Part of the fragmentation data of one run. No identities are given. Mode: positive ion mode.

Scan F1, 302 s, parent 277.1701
No.;ProductMz;Abundance
1;91.055;64
2;108.976;31
3;113.942;86
4;125.046;57
5;127.890;64
6;129.066;71
7;132.958;100
8;136.927;33
9;227.096;31
10;237.081;55
11;239.013;67
12;245.143;90
13;257.240;48
14;259.130;74

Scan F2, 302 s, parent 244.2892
No.;ProductMz;Abundance
1;177.063;84
2;180.078;88
3;184.055;82
4;191.893;100
5;197.155;73
6;214.075;67
7;223.021;86
8;224.199;75
9;227.057;22
10;228.057;25

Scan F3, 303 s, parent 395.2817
No.;ProductMz;Abundance
1;131.088;54
2;136.095;47
3;147.041;47
4;149.024;66
5;151.111;42
6;159.115;42
7;186.123;39
8;211.081;53
9;215.180;48
10;227.102;39
11;229.164;45
12;265.161;55
13;266.092;39
14;283.149;53
15;303.198;45
16;307.130;75
17;319.240;48
18;342.246;40
19;347.156;61
20;348.162;74
21;352.912;56
22;360.118;42
23;375.212;54
24;377.131;44
25;377.241;51
26;379.209;96
27;393.206;100
28;393.234;40

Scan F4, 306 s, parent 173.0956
No.;ProductMz;Abundance
1;98.090;65
2;110.059;81
3;113.094;81
4;113.961;56
5;114.966;46
6;115.033;81
7;132.081;51
8;134.994;100
9;154.968;77
10;157.086;98
11;171.137;81

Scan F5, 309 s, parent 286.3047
No.;ProductMz;Abundance
1;104.078;25
2;113.056;24
3;125.095;21
4;130.999;25
5;133.990;25
6;144.090;25
7;152.152;25
8;166.979;29
9;178.999;20
10;192.034;32
11;202.064;23
12;204.954;33
13;206.195;15
14;214.206;25
15;217.132;37
16;249.194;16
17;259.079;20
18;260.908;10
19;261.828;21
20;268.263;100
21;269.201;26
22;269.264;27
23;284.292;16

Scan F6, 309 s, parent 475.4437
No.;ProductMz;Abundance
1;99.080;49
2;102.069;75
3;131.004;53
4;132.079;41
5;168.099;70
6;206.778;66
7;218.074;52
8;236.173;55
9;240.232;100
10;242.235;47
11;257.090;48
12;315.182;53
13;334.159;57
14;357.175;45
15;391.144;46
16;411.090;51
17;413.265;46
18;415.073;54
19;416.810;60
20;417.257;49
21;445.747;48
22;457.273;43
23;458.274;42
24;459.233;47
25;459.275;52
26;459.339;46
27;473.278;52
28;473.307;83

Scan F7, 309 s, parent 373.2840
No.;ProductMz;Abundance
1;115.032;36
2;116.059;24
3;123.076;28
4;125.097;40
5;136.088;52
6;150.871;24
7;171.100;38
8;173.079;37
9;187.958;38
10;194.099;41
11;233.124;28
12;246.800;34
13;254.249;34
14;280.024;40
15;281.170;39
16;291.219;27
17;301.147;25
18;302.000;36
19;309.201;39
20;313.212;100
21;314.218;38
22;314.224;65
23;341.018;29
24;355.159;34
25;356.319;29
26;367.154;30
27;371.192;33
28;371.353;38

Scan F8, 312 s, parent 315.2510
No.;ProductMz;Abundance
1;102.094;40
2;135.001;49
3;138.094;48
4;139.008;35
5;165.060;52
6;188.955;46
7;193.993;100
8;197.119;48
9;203.106;51
10;210.966;51
11;219.178;38
12;223.057;52
13;229.013;47
14;239.053;45
15;239.157;45
16;241.079;34
17;254.119;67
18;255.250;41
19;261.217;40
20;270.287;44
21;277.177;49
22;279.229;43
23;283.166;35
24;296.308;54
25;300.954;52
26;308.233;42
27;310.918;36
28;313.249;37

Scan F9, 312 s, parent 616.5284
No.;ProductMz;Abundance
1;102.065;45
2;165.143;40
3;174.070;46
4;188.105;56
5;243.153;100
6;304.680;48
7;309.692;48
8;328.883;43
9;336.188;45
10;348.303;41
11;361.729;47
12;369.235;68
13;373.230;45
14;405.036;41
15;430.490;44
16;475.281;49
17;493.270;54
18;518.802;48
19;584.862;55
20;598.512;55
21;603.591;40
22;607.817;58
23;608.843;49
24;611.498;51
25;612.861;68
26;613.333;40
27;614.089;47
28;614.346;50

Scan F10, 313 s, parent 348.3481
No.;ProductMz;Abundance
1;135.013;77
2;148.075;67
3;188.151;100
4;198.964;77
5;211.096;47
6;218.174;75
7;220.095;79
8;231.084;56
9;250.094;58
10;257.090;70
11;281.114;98
12;285.128;91
13;289.073;61
14;289.134;40
15;290.184;49
16;291.199;51
17;305.027;70
18;306.666;72
19;308.149;65
20;308.255;54
21;309.951;60
22;309.986;60
23;328.757;49
24;329.183;70
25;329.234;65
26;331.306;82
27;345.246;67
28;346.289;65

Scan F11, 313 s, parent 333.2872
No.;ProductMz;Abundance
1;92.058;66
2;120.083;78
3;121.025;57
4;121.100;69
5;151.037;57
6;153.091;83
7;199.152;54
8;201.160;68
9;207.032;57
10;208.094;69
11;211.061;69
12;213.165;48
13;215.189;54
14;229.188;60
15;235.088;72
16;242.914;54
17;261.213;49
18;267.750;65
19;268.135;86
20;270.136;68
21;273.219;85
22;284.161;100
23;290.245;69
24;292.021;55
25;313.172;48
26;315.249;54
27;316.285;58
28;331.190;83

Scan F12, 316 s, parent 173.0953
No.;ProductMz;Abundance
1;104.094;98
2;115.034;78
3;130.012;90
4;146.121;65
5;151.123;71
6;159.070;71
7;162.106;100
8;171.059;25
9;171.134;96

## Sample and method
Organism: Homo sapiens
MS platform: maXis
Run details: method: electrospray ionization (positive), C18 reverse phase, maXis Impact; material: skin swab; extract: ethanol-water (1:1); clinical group: healthy
Study: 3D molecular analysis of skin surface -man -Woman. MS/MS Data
